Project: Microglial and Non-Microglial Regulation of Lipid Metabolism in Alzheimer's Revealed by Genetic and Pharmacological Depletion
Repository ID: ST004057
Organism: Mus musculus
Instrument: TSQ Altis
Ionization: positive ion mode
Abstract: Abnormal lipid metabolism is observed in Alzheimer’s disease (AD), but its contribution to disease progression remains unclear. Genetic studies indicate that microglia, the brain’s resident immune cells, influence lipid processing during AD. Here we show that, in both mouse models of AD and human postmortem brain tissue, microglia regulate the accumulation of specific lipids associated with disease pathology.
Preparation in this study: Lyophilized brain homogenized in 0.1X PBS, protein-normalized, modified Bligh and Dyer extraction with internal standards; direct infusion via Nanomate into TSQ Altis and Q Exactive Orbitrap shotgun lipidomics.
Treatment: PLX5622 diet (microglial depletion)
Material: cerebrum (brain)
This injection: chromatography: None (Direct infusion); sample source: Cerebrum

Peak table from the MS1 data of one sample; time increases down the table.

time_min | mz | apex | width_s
6.95 | 650.5 | 2.2e5 | 162
6.96 | 643.5 | 2.6e5 | 147
6.96 | 639.4 | 2.6e5 | 135
6.96 | 929.1 | 2.6e5 | 5
6.96 | 685.4 | 2.5e5 | 154
6.96 | 636.5 | 2.4e5 | 129
6.97 | 974.2 | 2.8e5 | 133
6.97 | 928.6 | 2.8e5 | 140
6.97 | 659.3 | 2.6e5 | 137
6.97 | 618.9 | 2.6e5 | 6
6.97 | 613.6 | 2.6e5 | 134
6.97 | 668.0 | 2.5e5 | 14
6.99 | 959.5 | 2.7e5 | 150
6.99 | 615.0 | 2.3e5 | 127
6.99 | 913.0 | 2.2e5 | 131
7.00 | 888.9 | 2.6e5 | 126
7.00 | 690.1 | 2.5e5 | 128
7.00 | 975.6 | 2.4e5 | 127
7.00 | 658.4 | 2.3e5 | 139
7.00 | 616.1 | 1.9e5 | 133
9.02 | 648.1 | 2.4e5 | 126
9.02 | 993.8 | 2.3e5 | 136
9.04 | 971.0 | 2.8e5 | 128
9.04 | 703.7 | 2.7e5 | 132
9.04 | 664.9 | 2.2e5 | 133
9.04 | 656.5 | 2.1e5 | 224
9.04 | 884.0 | 2.1e5 | 136
9.04 | 520.3 | 2.0e5 | 16
9.07 | 468.3 | 2.5e5 | 12
9.07 | 957.1 | 2.4e5 | 135
9.07 | 977.8 | 2.4e5 | 134
9.07 | 997.1 | 2.4e5 | 134
9.07 | 555.2 | 2.1e5 | 12
9.07 | 644.5 | 2.1e5 | 131
9.09 | 887.4 | 2.8e5 | 136
9.09 | 541.1 | 2.8e5 | 25
9.09 | 940.2 | 2.7e5 | 141
9.09 | 918.4 | 2.7e5 | 129
9.09 | 385.1 | 2.6e5 | 60
9.09 | 635.5 | 2.5e5 | 146
9.09 | 452.2 | 2.4e5 | 34
9.09 | 588.4 | 2.4e5 | 10
9.09 | 678.6 | 2.4e5 | 137
9.09 | 963.5 | 2.3e5 | 146
9.09 | 991.6 | 2.3e5 | 10
9.11 | 523.2 | 2.5e5 | 9
9.11 | 539.2 | 2.4e5 | 10
9.11 | 438.2 | 2.1e5 | 18
9.11 | 360.2 | 2.0e5 | 12
9.11 | 610.4 | 1.9e5 | 130
9.13 | 932.2 | 2.7e5 | 133
9.13 | 980.7 | 2.3e5 | 135
9.13 | 454.2 | 2.2e5 | 5
9.13 | 458.2 | 1.8e5 | 8
9.15 | 448.3 | 2.0e5 | 12
9.15 | 937.0 | 1.9e5 | 7
9.17 | 537.7 | 2.8e5 | 13
9.17 | 994.4 | 2.6e5 | 149
9.17 | 561.3 | 2.1e5 | 9
9.17 | 499.2 | 2.0e5 | 21
9.17 | 380.2 | 1.9e5 | 12
9.20 | 920.3 | 2.8e5 | 144
9.20 | 432.2 | 2.6e5 | 60
9.20 | 642.4 | 1.8e5 | 10
9.22 | 629.9 | 2.0e5 | 12
9.24 | 927.9 | 2.7e5 | 155
9.24 | 971.9 | 2.5e5 | 31
9.24 | 935.7 | 2.4e5 | 9
9.24 | 639.0 | 2.3e5 | 9
9.24 | 494.3 | 2.1e5 | 25
9.26 | 426.3 | 2.7e5 | 60
9.26 | 429.2 | 2.6e5 | 60
9.26 | 660.5 | 2.4e5 | 30
9.26 | 888.1 | 2.4e5 | 9
9.26 | 956.8 | 2.4e5 | 13
9.26 | 473.2 | 2.2e5 | 33
9.26 | 522.3 | 2.0e5 | 30
9.26 | 374.2 | 1.7e5 | 10
9.28 | 941.1 | 2.8e5 | 27
9.28 | 916.3 | 2.8e5 | 27
9.28 | 627.0 | 2.6e5 | 12
9.28 | 649.1 | 2.5e5 | 17
9.28 | 450.3 | 2.5e5 | 59
9.28 | 560.3 | 2.5e5 | 18
9.28 | 912.3 | 2.3e5 | 10
9.31 | 931.7 | 2.7e5 | 179
9.31 | 945.3 | 2.7e5 | 22
9.31 | 483.2 | 2.5e5 | 60
9.31 | 641.6 | 2.3e5 | 10
9.31 | 614.4 | 1.9e5 | 16
9.33 | 967.7 | 2.6e5 | 144
9.33 | 587.3 | 2.5e5 | 22
9.33 | 480.2 | 2.2e5 | 20
9.33 | 592.3 | 2.0e5 | 22
9.33 | 412.2 | 1.8e5 | 21
9.35 | 981.9 | 2.8e5 | 21
9.35 | 955.5 | 2.7e5 | 167
9.35 | 997.5 | 2.7e5 | 179
9.35 | 622.4 | 2.5e5 | 26
9.35 | 472.2 | 2.1e5 | 36
9.35 | 656.4 | 2.0e5 | 18
9.35 | 588.0 | 1.7e5 | 7
9.37 | 583.3 | 2.6e5 | 25
9.37 | 686.4 | 2.4e5 | 29
9.37 | 921.2 | 2.2e5 | 10
9.37 | 591.4 | 2.1e5 | 14
9.37 | 542.2 | 1.9e5 | 25
9.37 | 380.2 | 1.9e5 | 21
9.37 | 468.3 | 1.9e5 | 10
9.37 | 665.1 | 1.9e5 | 10
9.39 | 663.1 | 2.8e5 | 13
9.39 | 993.4 | 2.8e5 | 158
9.39 | 571.4 | 2.7e5 | 176
9.39 | 935.5 | 2.6e5 | 16
9.39 | 539.3 | 2.5e5 | 17
9.39 | 648.5 | 2.3e5 | 27
9.39 | 616.4 | 2.3e5 | 13
9.39 | 455.2 | 2.3e5 | 57
9.39 | 975.5 | 2.0e5 | 17
9.39 | 434.3 | 2.0e5 | 9
9.41 | 714.9 | 2.3e5 | 20
9.41 | 497.2 | 2.3e5 | 34
9.44 | 973.2 | 2.5e5 | 20
9.44 | 931.2 | 2.5e5 | 10
9.44 | 486.3 | 2.4e5 | 48
9.44 | 577.3 | 2.3e5 | 10
9.44 | 424.2 | 2.1e5 | 46
9.46 | 575.6 | 2.8e5 | 9
9.46 | 933.9 | 2.7e5 | 26
9.46 | 965.4 | 2.7e5 | 21
9.46 | 989.1 | 2.5e5 | 20
9.46 | 641.1 | 2.5e5 | 13
9.46 | 866.2 | 2.4e5 | 13
9.46 | 928.9 | 2.3e5 | 22
9.46 | 635.3 | 2.3e5 | 17
9.46 | 564.4 | 2.0e5 | 12
9.48 | 986.5 | 2.8e5 | 16
9.48 | 594.4 | 2.6e5 | 30
9.48 | 979.6 | 2.6e5 | 13
9.48 | 518.3 | 2.2e5 | 198
9.50 | 394.2 | 2.7e5 | 60
9.50 | 617.3 | 2.7e5 | 198
9.50 | 959.6 | 2.6e5 | 33
9.50 | 649.4 | 2.5e5 | 20
9.50 | 396.2 | 2.3e5 | 29
9.50 | 576.3 | 2.2e5 | 21
9.50 | 626.5 | 2.0e5 | 35
9.50 | 504.3 | 1.9e5 | 17
9.52 | 392.2 | 2.4e5 | 20
9.52 | 587.5 | 2.4e5 | 9
9.52 | 671.3 | 2.4e5 | 17
9.52 | 640.4 | 2.3e5 | 7
9.54 | 956.4 | 2.8e5 | 173
9.54 | 672.3 | 2.4e5 | 14
9.54 | 642.5 | 2.2e5 | 14
9.57 | 995.5 | 2.5e5 | 183
9.57 | 982.7 | 2.2e5 | 14
9.57 | 664.9 | 1.7e5 | 13
9.59 | 659.4 | 2.8e5 | 176
9.59 | 921.6 | 2.7e5 | 18
9.59 | 513.2 | 2.0e5 | 23
9.61 | 591.2 | 2.7e5 | 16
9.61 | 662.6 | 2.0e5 | 13
9.63 | 980.3 | 2.5e5 | 30
9.63 | 978.1 | 2.4e5 | 18
9.63 | 534.3 | 2.3e5 | 18
9.63 | 560.4 | 2.2e5 | 13
9.65 | 966.2 | 2.6e5 | 10
9.65 | 663.5 | 2.5e5 | 20
9.65 | 879.2 | 2.3e5 | 12
9.65 | 524.1 | 2.2e5 | 22
9.65 | 476.3 | 1.8e5 | 22
9.67 | 992.1 | 2.7e5 | 172
9.67 | 983.3 | 2.5e5 | 161
9.67 | 612.4 | 2.2e5 | 14
9.70 | 645.9 | 2.8e5 | 12
9.70 | 918.6 | 2.8e5 | 26
9.70 | 371.1 | 2.7e5 | 60
9.70 | 957.5 | 2.7e5 | 14
9.70 | 398.2 | 2.4e5 | 60
9.70 | 925.0 | 2.2e5 | 8
9.70 | 448.3 | 1.9e5 | 36
9.72 | 427.2 | 2.8e5 | 60
9.72 | 932.1 | 2.8e5 | 12
9.72 | 961.4 | 2.6e5 | 29
9.72 | 485.2 | 2.5e5 | 60
9.72 | 557.3 | 2.1e5 | 23
9.74 | 511.2 | 2.7e5 | 203
9.74 | 982.3 | 2.5e5 | 8
9.76 | 655.5 | 2.6e5 | 325
9.76 | 944.8 | 2.6e5 | 14
9.76 | 873.9 | 2.6e5 | 10
9.76 | 947.5 | 2.4e5 | 14
9.76 | 956.9 | 2.4e5 | 10
9.76 | 959.9 | 2.3e5 | 153
9.78 | 572.2 | 2.8e5 | 17
9.78 | 992.8 | 2.6e5 | 23
9.80 | 998.3 | 2.4e5 | 10
9.80 | 660.4 | 2.3e5 | 16
9.80 | 544.2 | 2.3e5 | 29
